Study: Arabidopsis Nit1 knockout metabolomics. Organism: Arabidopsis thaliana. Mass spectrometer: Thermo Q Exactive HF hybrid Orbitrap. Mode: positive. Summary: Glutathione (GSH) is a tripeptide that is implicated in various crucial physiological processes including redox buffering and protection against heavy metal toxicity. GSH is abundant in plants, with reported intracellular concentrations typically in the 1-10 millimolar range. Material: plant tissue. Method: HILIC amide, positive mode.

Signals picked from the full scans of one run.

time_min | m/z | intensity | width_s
2.60 | 298.056 | 1.1e6 | 5
2.62 | 196.064 | 5.3e6 | 3
2.62 | 189.142 | 2.0e6 | 2
2.63 | 176.147 | 4.6e6 | 2
2.64 | 186.076 | 1.0e6 | 9
2.65 | 180.087 | 7.8e6 | 6
2.65 | 387.202 | 6.1e6 | 9
2.65 | 283.079 | 3.6e6 | 5
2.65 | 197.117 | 3.5e6 | 7
2.65 | 170.081 | 3.3e6 | 5
2.65 | 116.071 | 3.0e6 | 8
2.65 | 341.171 | 2.5e6 | 6
2.65 | 178.090 | 1.8e6 | 6
2.65 | 69.529 | 1.6e6 | 4
2.65 | 366.213 | 1.6e6 | 7
2.65 | 262.071 | 1.4e6 | 7
2.65 | 306.155 | 1.4e6 | 5
2.65 | 98.060 | 1.4e6 | 5
2.65 | 188.092 | 1.2e6 | 8
2.65 | 139.915 | 1.2e6 | 23
2.65 | 137.060 | 1.2e6 | 6
2.65 | 376.197 | 1.1e6 | 7
2.65 | 535.181 | 9.9e5 | 6
2.65 | 319.150 | 9.8e5 | 6
2.65 | 243.086 | 9.8e5 | 4
2.66 | 103.058 | 3.5e6 | 4
2.66 | 288.144 | 3.0e6 | 6
2.66 | 132.102 | 2.0e6 | 2
2.67 | 123.092 | 1.7e6 | 3
2.68 | 135.092 | 1.7e6 | 4
2.70 | 88.112 | 3.3e6 | 4
2.70 | 266.160 | 1.4e6 | 8
2.70 | 152.107 | 1.0e6 | 3
2.71 | 506.239 | 2.2e6 | 3
2.71 | 132.066 | 2.0e6 | 5
2.71 | 114.055 | 2.0e6 | 5
2.72 | 162.131 | 1.7e6 | 2
2.73 | 80.134 | 3.0e6 | 3
2.74 | 352.151 | 7.8e6 | 4
2.74 | 418.207 | 7.6e6 | 4
2.74 | 130.050 | 7.4e6 | 27
2.74 | 192.050 | 5.0e6 | 5
2.74 | 223.133 | 4.4e6 | 11
2.74 | 88.076 | 3.4e6 | 15
2.74 | 280.103 | 3.3e6 | 15
2.74 | 296.171 | 1.5e6 | 5
2.74 | 173.071 | 1.5e6 | 4
2.74 | 88.515 | 1.3e6 | 4
2.74 | 412.121 | 1.3e6 | 3
2.74 | 239.128 | 1.1e6 | 6
2.74 | 221.117 | 1.1e6 | 8
2.74 | 183.065 | 1.1e6 | 15
2.75 | 88.112 | 6.8e6 | 2
2.75 | 364.088 | 5.5e6 | 7
2.75 | 347.061 | 2.0e6 | 7
2.75 | 282.155 | 1.7e6 | 8
2.75 | 245.066 | 1.5e6 | 5
2.75 | 92.037 | 1.4e6 | 5
2.75 | 399.126 | 1.3e6 | 3
2.75 | 124.087 | 1.3e6 | 17
2.75 | 322.186 | 1.1e6 | 8
2.76 | 457.234 | 6.4e6 | 2
2.77 | 156.138 | 2.5e6 | 4
2.77 | 225.093 | 1.4e6 | 2
2.78 | 100.076 | 7.6e6 | 7
2.79 | 114.128 | 4.6e6 | 1
2.79 | 118.123 | 3.2e6 | 3
2.79 | 409.111 | 6.1e6 | 10
2.79 | 225.059 | 2.0e6 | 7
2.79 | 225.017 | 1.1e6 | 4
2.79 | 207.050 | 1.0e6 | 11
2.79 | 226.007 | 9.6e5 | 5
2.80 | 432.187 | 4.7e6 | 10
2.80 | 207.056 | 2.3e6 | 9
2.80 | 790.277 | 2.0e6 | 6
2.80 | 132.138 | 1.8e6 | 3
2.80 | 427.082 | 1.2e6 | 10
2.80 | 811.206 | 1.1e6 | 7
2.80 | 224.150 | 1.0e6 | 4
2.80 | 221.129 | 9.6e5 | 2
2.81 | 204.113 | 2.1e6 | 2
2.81 | 109.076 | 1.8e6 | 3
2.82 | 209.129 | 4.5e6 | 3
2.82 | 795.232 | 2.1e6 | 10
2.83 | 386.121 | 6.4e6 | 10
2.83 | 426.088 | 4.2e6 | 10
2.83 | 310.150 | 4.1e6 | 7
2.83 | 388.132 | 3.4e6 | 10
2.83 | 161.111 | 2.0e6 | 2
2.83 | 293.123 | 1.1e6 | 7
2.83 | 229.260 | 1.0e6 | 4
2.83 | 433.190 | 1.0e6 | 8
2.85 | 85.028 | 1.3e6 | 4
2.85 | 366.212 | 1.1e6 | 5
2.85 | 210.052 | 9.7e5 | 5
2.85 | 119.107 | 9.7e5 | 5
2.85 | 147.044 | 6.4e6 | 8
2.85 | 598.250 | 5.7e6 | 8
2.85 | 119.049 | 3.9e6 | 7
2.85 | 91.054 | 3.2e6 | 8
2.85 | 142.098 | 2.1e6 | 3
2.85 | 298.186 | 2.0e6 | 7
2.85 | 192.042 | 1.9e6 | 7
2.85 | 97.029 | 1.8e6 | 11
2.85 | 181.086 | 1.5e6 | 5
2.85 | 568.239 | 1.4e6 | 8
2.85 | 410.114 | 1.3e6 | 10
2.85 | 242.103 | 1.2e6 | 7
2.85 | 265.108 | 1.1e6 | 9
2.85 | 193.050 | 1.0e6 | 7
2.85 | 179.070 | 9.9e5 | 7
2.86 | 111.092 | 5.3e6 | 3
2.86 | 406.244 | 3.5e6 | 9
2.86 | 101.037 | 1.2e6 | 7
2.87 | 227.164 | 1.4e6 | 10
2.87 | 356.171 | 1.0e6 | 8
2.88 | 371.207 | 1.4e6 | 9
2.88 | 100.076 | 8.0e6 | 2
2.89 | 209.154 | 7.8e6 | 9
2.89 | 130.050 | 7.3e6 | 5
2.89 | 130.123 | 3.9e6 | 3
2.89 | 191.143 | 3.5e6 | 9
2.89 | 219.113 | 2.2e6 | 2
2.90 | 124.087 | 1.5e6 | 5
2.92 | 74.097 | 6.9e6 | 2
2.92 | 368.084 | 1.3e6 | 8
2.93 | 194.118 | 5.8e6 | 2
2.93 | 538.229 | 3.4e6 | 9
2.93 | 299.053 | 2.9e6 | 5
2.93 | 200.092 | 1.9e6 | 5
2.93 | 289.056 | 1.6e6 | 12
2.93 | 190.108 | 1.2e6 | 4
2.93 | 283.079 | 1.0e6 | 4
2.94 | 118.123 | 1.4e6 | 3
2.95 | 95.086 | 7.6e6 | 5
2.95 | 476.228 | 3.5e6 | 3
2.96 | 155.118 | 9.9e5 | 3
2.97 | 117.073 | 2.0e6 | 2
2.98 | 81.034 | 6.8e6 | 2
2.98 | 135.117 | 6.5e6 | 7
2.98 | 425.157 | 2.8e6 | 7
2.98 | 119.086 | 2.3e6 | 7
2.98 | 113.060 | 2.1e6 | 4
2.98 | 179.143 | 2.1e6 | 7
2.98 | 101.107 | 1.2e6 | 3
2.98 | 107.086 | 1.0e6 | 8
2.99 | 163.112 | 5.5e6 | 7
2.99 | 95.060 | 5.4e6 | 2
2.99 | 161.133 | 5.1e6 | 7
2.99 | 189.128 | 4.7e6 | 7
2.99 | 123.081 | 3.4e6 | 7
2.99 | 151.075 | 1.4e6 | 7
3.02 | 95.086 | 7.1e6 | 4
3.02 | 204.113 | 5.3e6 | 2
3.02 | 141.041 | 4.3e6 | 3
3.02 | 113.035 | 2.7e6 | 8
3.02 | 346.077 | 2.4e6 | 5
3.02 | 129.102 | 2.0e6 | 28
3.02 | 124.087 | 1.9e6 | 6
3.02 | 432.259 | 1.9e6 | 7
3.02 | 113.060 | 1.7e6 | 3
3.02 | 782.569 | 1.7e6 | 8
3.02 | 139.915 | 1.6e6 | 4
3.02 | 192.069 | 1.6e6 | 3
3.02 | 114.055 | 1.6e6 | 4
3.02 | 165.128 | 1.5e6 | 6
3.02 | 296.171 | 1.4e6 | 5
3.02 | 143.082 | 1.2e6 | 6
3.02 | 197.117 | 1.2e6 | 5
3.02 | 161.092 | 1.1e6 | 5
3.02 | 381.114 | 3.3e6 | 5
3.02 | 176.038 | 2.6e6 | 10
3.02 | 780.554 | 1.7e6 | 5
3.02 | 563.297 | 1.2e6 | 2
3.02 | 758.570 | 9.9e5 | 5
3.03 | 328.197 | 4.1e6 | 3
3.03 | 97.076 | 2.2e6 | 3
3.03 | 114.091 | 1.3e6 | 2
3.03 | 241.143 | 9.9e5 | 3
3.04 | 180.102 | 6.2e6 | 2
3.04 | 128.107 | 1.9e6 | 2
3.07 | 279.259 | 4.3e6 | 2
3.07 | 67.549 | 2.5e6 | 2
3.07 | 67.550 | 1.6e6 | 3
3.07 | 602.393 | 1.4e6 | 2
3.07 | 105.417 | 4.9e6 | 5
3.07 | 271.199 | 1.2e6 | 3
3.08 | 416.433 | 6.7e6 | 3
3.08 | 102.821 | 4.7e6 | 5
3.08 | 103.220 | 1.3e6 | 5
3.09 | 108.132 | 1.7e6 | 4
3.10 | 103.816 | 4.0e6 | 3
3.10 | 104.399 | 3.8e6 | 4
3.12 | 104.088 | 6.0e6 | 2
3.12 | 104.115 | 5.0e6 | 2
3.12 | 102.822 | 2.7e6 | 6
3.12 | 105.114 | 2.0e6 | 3
3.13 | 103.815 | 2.3e6 | 2
3.13 | 104.400 | 2.1e6 | 2
3.13 | 133.080 | 1.1e6 | 2
3.13 | 241.143 | 9.7e5 | 3
3.14 | 145.050 | 3.9e6 | 2
3.15 | 120.084 | 5.1e6 | 2
3.15 | 85.028 | 3.4e6 | 2
3.15 | 388.205 | 3.2e6 | 6
3.15 | 95.086 | 2.8e6 | 3
3.15 | 381.114 | 1.8e6 | 7
3.15 | 278.124 | 1.6e6 | 6
3.15 | 124.087 | 1.4e6 | 3
3.15 | 199.060 | 1.3e6 | 5
3.16 | 86.097 | 6.8e6 | 3
3.16 | 286.274 | 6.3e6 | 2
3.16 | 310.150 | 3.0e6 | 5
3.16 | 193.086 | 1.8e6 | 5
3.16 | 268.264 | 1.5e6 | 2
3.16 | 346.077 | 1.3e6 | 6
3.16 | 144.113 | 1.5e6 | 3
3.17 | 180.087 | 2.8e6 | 11
3.17 | 208.137 | 1.9e6 | 3
3.18 | 224.077 | 1.4e6 | 13
3.19 | 163.075 | 1.1e6 | 6
3.19 | 175.060 | 6.6e6 | 4
3.19 | 369.118 | 6.4e6 | 6
3.19 | 99.092 | 5.1e6 | 3
3.19 | 340.052 | 3.1e6 | 5
3.19 | 95.086 | 3.0e6 | 3
3.19 | 104.104 | 2.5e6 | 2
3.19 | 204.087 | 1.9e6 | 6
3.19 | 210.097 | 1.9e6 | 4
3.19 | 223.133 | 1.5e6 | 7
3.19 | 245.100 | 1.2e6 | 8
3.19 | 296.171 | 1.1e6 | 6
3.20 | 85.028 | 7.7e6 | 3
3.20 | 412.121 | 3.2e6 | 4
3.20 | 780.554 | 2.4e6 | 8
3.20 | 373.129 | 2.0e6 | 5
3.20 | 172.061 | 2.0e6 | 6
3.20 | 758.569 | 1.9e6 | 16
3.20 | 782.569 | 1.4e6 | 11
3.20 | 369.191 | 1.3e6 | 6
3.20 | 432.259 | 1.1e6 | 8
3.20 | 166.070 | 1.0e6 | 8
3.21 | 145.050 | 7.4e6 | 10
3.21 | 97.029 | 4.3e6 | 12
3.21 | 127.039 | 3.8e6 | 6
3.21 | 261.074 | 2.2e6 | 9
3.21 | 242.087 | 2.1e6 | 34
3.21 | 130.065 | 2.0e6 | 5
3.21 | 114.103 | 2.3e6 | 2
3.21 | 198.088 | 1.7e6 | 8
3.21 | 99.081 | 1.2e6 | 6
3.21 | 109.029 | 1.1e6 | 10
3.22 | 129.102 | 5.1e6 | 6
3.22 | 174.103 | 4.6e6 | 2
3.22 | 88.076 | 4.3e6 | 25
3.22 | 83.086 | 1.4e6 | 3
3.22 | 165.077 | 1.3e6 | 7
3.22 | 196.097 | 1.2e6 | 3
3.22 | 486.306 | 1.2e6 | 3
3.23 | 486.234 | 1.9e6 | 3
3.25 | 105.110 | 7.1e6 | 2
3.25 | 85.029 | 6.8e6 | 4
3.25 | 191.143 | 4.5e6 | 10
3.25 | 163.060 | 3.8e6 | 12
3.25 | 176.038 | 3.4e6 | 15
3.25 | 83.060 | 2.6e6 | 3
3.25 | 119.053 | 2.3e6 | 6
3.25 | 418.207 | 2.2e6 | 8
3.25 | 200.092 | 1.6e6 | 4
3.25 | 224.121 | 1.2e6 | 9
3.25 | 302.124 | 1.1e6 | 7
3.25 | 100.039 | 1.0e6 | 4
3.25 | 133.101 | 9.9e5 | 9
3.26 | 406.244 | 8.0e6 | 8
3.26 | 133.032 | 6.3e6 | 3
3.26 | 227.164 | 3.3e6 | 8
3.26 | 756.554 | 2.4e6 | 18
3.26 | 778.538 | 1.6e6 | 16
3.26 | 366.213 | 1.3e6 | 5
3.26 | 142.050 | 1.2e6 | 7
3.28 | 158.027 | 5.7e6 | 6
3.28 | 69.045 | 3.0e6 | 4
3.29 | 210.157 | 2.7e6 | 7
3.29 | 184.097 | 2.4e6 | 6
3.29 | 407.247 | 1.8e6 | 8
3.29 | 371.207 | 1.5e6 | 8
3.29 | 427.173 | 1.4e6 | 3
3.29 | 171.149 | 1.3e6 | 3
3.31 | 202.107 | 6.9e6 | 6
3.32 | 129.102 | 5.1e6 | 7
3.32 | 220.108 | 3.0e6 | 7
3.32 | 221.116 | 2.0e6 | 6
3.32 | 90.055 | 1.6e6 | 8
3.32 | 220.134 | 1.3e6 | 7
3.33 | 85.076 | 4.0e6 | 1
3.34 | 203.139 | 1.2e6 | 3
3.34 | 220.178 | 1.1e6 | 7
3.35 | 194.121 | 2.0e6 | 2
3.35 | 150.058 | 1.8e6 | 7
3.35 | 86.060 | 1.1e6 | 6
3.36 | 175.039 | 5.6e6 | 7
3.36 | 364.088 | 4.8e6 | 7
3.36 | 409.111 | 4.0e6 | 7
3.36 | 147.044 | 3.7e6 | 7
3.36 | 174.076 | 2.9e6 | 11
3.36 | 119.049 | 2.4e6 | 5
3.36 | 91.054 | 2.3e6 | 8
3.36 | 347.061 | 1.6e6 | 7
3.36 | 92.037 | 1.2e6 | 2
3.37 | 386.121 | 5.7e6 | 9
3.37 | 432.187 | 4.6e6 | 8
3.37 | 192.042 | 1.1e6 | 4
3.37 | 139.075 | 2.4e6 | 6
3.37 | 795.231 | 1.1e6 | 7
3.37 | 157.086 | 1.0e6 | 5
3.39 | 232.120 | 1.4e6 | 16
3.41 | 147.117 | 1.6e6 | 9
3.42 | 104.071 | 3.0e6 | 3
3.42 | 123.117 | 1.7e6 | 6
3.42 | 372.129 | 1.1e6 | 4
3.42 | 328.197 | 7.9e6 | 8
3.42 | 135.117 | 5.9e6 | 9
3.42 | 163.112 | 4.3e6 | 9
3.42 | 282.156 | 4.0e6 | 3
3.42 | 353.192 | 3.6e6 | 6
3.42 | 127.098 | 2.5e6 | 2
3.42 | 123.081 | 2.3e6 | 9
3.42 | 179.143 | 1.6e6 | 7
3.42 | 113.060 | 1.5e6 | 9
3.42 | 81.034 | 1.1e6 | 3
3.44 | 445.255 | 4.2e6 | 9
3.44 | 425.157 | 4.1e6 | 8
3.44 | 174.113 | 2.4e6 | 8
3.44 | 111.055 | 2.1e6 | 22
3.44 | 305.150 | 1.9e6 | 21
3.44 | 165.128 | 1.2e6 | 6
3.44 | 95.086 | 6.2e6 | 9
3.44 | 149.096 | 4.3e6 | 9
3.44 | 161.133 | 3.8e6 | 9
3.44 | 139.050 | 3.0e6 | 6
3.44 | 120.044 | 2.2e6 | 4
3.44 | 432.259 | 2.2e6 | 6
3.44 | 119.086 | 1.8e6 | 9
3.44 | 127.087 | 1.1e6 | 3
3.44 | 181.086 | 9.7e5 | 14
3.47 | 146.064 | 4.5e6 | 29
3.47 | 196.064 | 2.4e6 | 41
3.47 | 381.114 | 1.9e6 | 10
3.47 | 346.077 | 1.6e6 | 10
3.47 | 192.066 | 1.3e6 | 8
3.47 | 163.042 | 1.1e6 | 6
3.47 | 296.134 | 1.1e6 | 28
3.50 | 88.076 | 3.7e6 | 7
3.52 | 118.065 | 5.8e6 | 8
3.52 | 268.139 | 5.4e6 | 12
3.52 | 209.117 | 3.2e6 | 8
3.52 | 144.045 | 3.1e6 | 8
3.52 | 362.064 | 2.3e6 | 6
3.52 | 241.143 | 2.2e6 | 11
3.52 | 598.250 | 2.0e6 | 7
3.52 | 232.028 | 1.8e6 | 5
3.52 | 324.108 | 1.5e6 | 7
3.53 | 88.076 | 3.4e6 | 3
3.53 | 209.140 | 1.6e6 | 3
3.54 | 220.082 | 2.1e6 | 10
3.54 | 538.229 | 1.6e6 | 8
3.54 | 249.171 | 9.7e5 | 3
3.57 | 88.076 | 3.3e6 | 3
3.58 | 340.052 | 2.5e6 | 8
3.58 | 373.129 | 2.0e6 | 10
3.58 | 84.044 | 2.0e6 | 26
3.58 | 343.118 | 2.0e6 | 11
3.58 | 342.176 | 1.2e6 | 8
3.58 | 193.086 | 1.1e6 | 11
3.58 | 369.191 | 1.1e6 | 21
3.58 | 302.124 | 1.1e6 | 10
3.58 | 137.060 | 9.9e5 | 10
3.61 | 240.087 | 1.4e6 | 8
3.62 | 205.050 | 4.8e6 | 8
3.63 | 104.107 | 5.0e6 | 4
3.64 | 146.064 | 4.4e6 | 4
3.67 | 291.182 | 1.4e6 | 4
3.67 | 90.055 | 1.4e6 | 3
3.70 | 84.045 | 2.4e6 | 7
3.70 | 200.092 | 1.8e6 | 9
3.70 | 139.915 | 5.7e6 | 15
3.70 | 151.075 | 5.5e6 | 3
3.70 | 160.061 | 4.0e6 | 8
3.70 | 212.103 | 3.9e6 | 9
3.70 | 109.065 | 3.5e6 | 3
3.70 | 369.118 | 3.3e6 | 16
3.70 | 333.118 | 3.2e6 | 6
3.70 | 227.164 | 2.8e6 | 14
3.70 | 134.081 | 2.7e6 | 3
3.70 | 228.087 | 2.5e6 | 7
3.70 | 427.173 | 2.3e6 | 8
3.70 | 114.055 | 2.2e6 | 8
3.70 | 174.076 | 2.2e6 | 8
3.70 | 289.056 | 2.0e6 | 28
3.70 | 170.057 | 1.7e6 | 5
